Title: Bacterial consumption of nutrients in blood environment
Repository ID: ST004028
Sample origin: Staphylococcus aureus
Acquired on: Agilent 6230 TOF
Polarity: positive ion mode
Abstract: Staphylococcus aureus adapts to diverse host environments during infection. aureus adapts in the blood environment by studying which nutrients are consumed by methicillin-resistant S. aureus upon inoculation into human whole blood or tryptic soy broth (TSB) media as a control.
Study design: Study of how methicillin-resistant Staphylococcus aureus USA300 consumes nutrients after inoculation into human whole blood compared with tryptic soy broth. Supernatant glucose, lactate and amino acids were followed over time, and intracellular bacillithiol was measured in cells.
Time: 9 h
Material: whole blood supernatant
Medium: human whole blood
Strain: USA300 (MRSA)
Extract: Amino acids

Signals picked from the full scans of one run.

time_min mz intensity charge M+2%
3.85 227.179 8.3e3 - -
3.85 400.134 7.9e3 - -
3.85 551.356 7.6e3 - -
3.85 203.088 6.8e3 - -
3.87 318.193 3.2e4 - -
3.87 325.130 9.4e3 - -
3.89 283.056 2.4e4 - -
3.89 308.110 2.1e4 - -
3.89 186.059 1.7e4 - -
3.89 330.209 1.6e4 - -
3.89 215.128 1.4e4 - -
3.89 374.256 1.1e4 - -
3.89 229.145 9.7e3 - -
3.89 300.276 7.3e3 - -
3.89 304.158 7.3e3 - -
3.89 449.195 7.3e3 - -
3.89 421.239 7.2e3 - -
3.90 349.168 1.3e4 - -
3.90 450.342 1.0e4 - -
3.90 141.093 8.6e3 - -
3.90 452.382 8.4e3 - -
3.90 483.407 7.9e3 - -
3.90 165.143 7.4e3 - -
3.90 421.243 6.9e3 - -
3.92 522.208 2.4e4 1 -
3.92 647.120 1.5e4 - -
3.92 620.409 1.2e4 - -
3.92 512.419 9.7e3 - -
3.92 422.314 9.1e3 - -
3.92 293.177 8.9e3 - -
3.92 423.234 8.6e3 - -
3.92 296.144 8.5e3 - -
3.92 369.295 8.1e3 - -
3.92 543.137 8.0e3 - -
3.92 854.570 7.4e3 - -
3.92 722.504 7.2e3 - -
3.92 216.190 7.2e3 - -
3.92 352.189 7.1e3 - -
3.92 441.107 7.1e3 - -
3.92 151.127 6.6e3 - -
3.94 167.096 8.2e3 - -
3.94 169.095 8.2e3 - -
3.94 948.509 8.1e3 - -
3.94 474.111 6.9e3 - -
3.95 538.384 2.0e4 - -
3.95 472.344 9.8e3 - -
3.97 217.105 3.1e4 - -
3.97 825.571 1.5e4 1 -
3.97 386.177 7.2e3 - -
3.99 533.401 1.8e4 - -
3.99 658.511 1.0e4 - -
3.99 125.075 8.8e3 - -
3.99 539.359 7.5e3 - -
3.99 264.195 6.9e3 - -
4.00 542.228 8.6e3 - -
4.00 280.188 6.8e3 - -
4.02 736.543 3.1e4 - -
4.02 831.571 2.9e4 - -
4.02 610.627 2.6e4 1 -
4.02 241.225 1.5e4 - -
4.02 185.160 1.4e4 - -
4.02 928.540 9.1e3 - -
4.02 540.444 8.0e3 - -
4.04 452.386 8.6e3 - -
4.04 481.276 8.5e3 - -
4.05 147.096 3.0e4 - -
4.05 295.290 1.9e4 - -
4.05 540.215 1.4e4 - -
4.05 450.348 1.1e4 - -
4.05 638.658 9.1e3 - -
4.07 570.459 1.6e4 - -
4.07 614.488 1.4e4 - -
4.07 496.420 7.9e3 - -
4.07 546.392 7.4e3 - -
4.07 423.235 7.1e3 - -
4.09 902.527 3.4e4 1 -
4.09 457.435 1.1e4 - -
4.09 841.612 1.0e4 1 -
4.09 525.288 8.5e3 - -
4.10 572.154 1.2e4 - -
4.10 125.070 8.4e3 - -
4.12 924.508 1.8e4 1 -
4.12 924.014 8.1e3 - -
4.14 379.200 1.5e4 - -
4.14 905.541 7.4e3 - -
4.15 756.413 1.0e4 - -
4.17 151.092 1.8e4 - -
4.17 263.161 9.8e3 - -
4.17 96.044 9.5e3 - -
4.17 422.324 7.1e3 - -
4.19 926.523 1.5e4 - -
4.19 356.289 7.9e3 - -
4.20 151.090 1.7e4 - -
4.20 372.309 1.1e4 - -
4.20 322.195 9.3e3 - -
4.20 439.384 8.3e3 - -
4.22 844.529 1.9e4 1 -
4.22 904.540 1.7e4 - -
4.22 846.542 1.6e4 - -
4.22 620.408 1.1e4 1 -
4.22 371.279 8.1e3 - -
4.22 856.577 7.8e3 - -
4.22 80.948 6.8e3 - -
4.24 834.598 3.1e4 - -
4.24 393.249 1.1e4 - -
4.24 927.527 7.6e3 - -
4.25 526.434 2.8e4 1 -
4.25 708.442 1.0e4 - -
4.25 470.371 9.0e3 - -
4.25 293.178 7.8e3 - -
4.27 819.593 9.2e3 - -
4.27 319.241 8.1e3 - -
4.29 818.601 1.9e4 - -
4.29 835.601 1.6e4 - -
4.30 802.538 2.9e4 1 -
4.30 369.264 9.1e3 - -
4.30 702.534 8.4e3 - -
4.32 206.094 3.7e4 - -
4.34 767.576 3.2e4 - -
4.34 806.063 1.1e4 - -
4.34 636.424 9.3e3 - -
4.34 260.169 7.4e3 - -
4.35 793.581 3.5e4 - -
4.35 754.539 2.8e4 1 -
4.35 789.573 9.1e3 - -
4.35 814.578 8.0e3 - -
4.35 400.130 6.8e3 - -
4.37 793.055 2.0e4 - -
4.37 522.208 1.5e4 - -
4.37 314.218 6.7e3 - -
4.39 527.163 3.1e4 1 -
4.39 318.191 8.3e3 - -
4.40 245.102 1.4e4 - -
4.40 862.519 1.0e4 1 -
4.40 130.089 8.4e3 - -
4.40 1024.635 7.1e3 - -
4.42 267.085 1.2e4 - -
4.42 795.071 1.1e4 - -
4.45 778.538 2.6e4 1 -
4.45 782.063 2.1e4 - -
4.45 864.526 1.0e4 - -
4.45 1184.835 7.4e3 - -
4.47 263.161 9.1e3 - -
4.47 125.066 7.8e3 - -
4.47 564.354 7.5e3 - -
4.49 822.543 3.6e4 1 -
4.49 204.128 7.5e3 - -
4.50 816.594 1.8e4 - -
4.50 794.063 1.8e4 - -
4.50 408.353 7.5e3 - -
4.50 1171.831 6.9e3 - -
4.50 796.078 6.9e3 - -
4.52 673.306 2.5e4 1 -
4.52 752.522 1.3e4 1 -
4.52 743.576 1.2e4 - -
4.52 395.359 1.1e4 - -
4.54 730.540 3.7e4 1 -
4.54 393.249 1.2e4 - -
4.54 836.606 1.2e4 - -
4.55 744.569 2.5e4 - -
4.55 98.996 1.1e4 - -
4.55 192.079 1.1e4 - -
4.57 878.527 3.8e4 1 -
4.57 732.554 3.6e4 1 -
4.57 175.057 2.5e4 - -
4.57 1172.336 9.0e3 2 -
4.57 218.147 6.9e3 - -
4.59 742.574 2.3e4 - -
4.59 772.590 2.1e4 1 -
4.59 865.533 1.3e4 - -
4.59 746.573 1.1e4 - -
4.59 263.154 9.5e3 - -
4.59 841.522 6.8e3 - -
4.60 781.056 3.0e4 - -
4.60 770.067 2.3e4 1 -
4.60 774.573 8.2e3 - -
4.60 1108.709 7.2e3 2 -
4.62 838.513 2.3e4 1 -
4.62 900.511 1.8e4 1 -
4.62 272.260 1.6e4 - -
4.62 880.538 1.1e4 - -
4.62 136.126 1.0e4 - -
4.62 764.556 9.6e3 - -
4.62 1159.331 6.7e3 2 -
4.64 849.559 1.0e4 - -
4.65 790.576 2.1e4 - -
4.65 280.185 6.7e3 - -
4.67 866.538 9.3e3 - -
4.67 472.343 6.8e3 - -
4.67 916.522 6.7e3 - -
4.69 146.981 2.3e4 - -
4.69 840.520 1.5e4 - -
4.70 791.576 1.1e4 - -
4.70 1172.518 7.3e3 - -
4.72 817.614 3.0e4 - -
4.74 679.309 1.1e4 - -
4.74 192.078 9.4e3 - -
4.75 269.108 1.6e4 - -
4.75 527.165 1.4e4 - -
4.75 341.052 1.1e4 - -
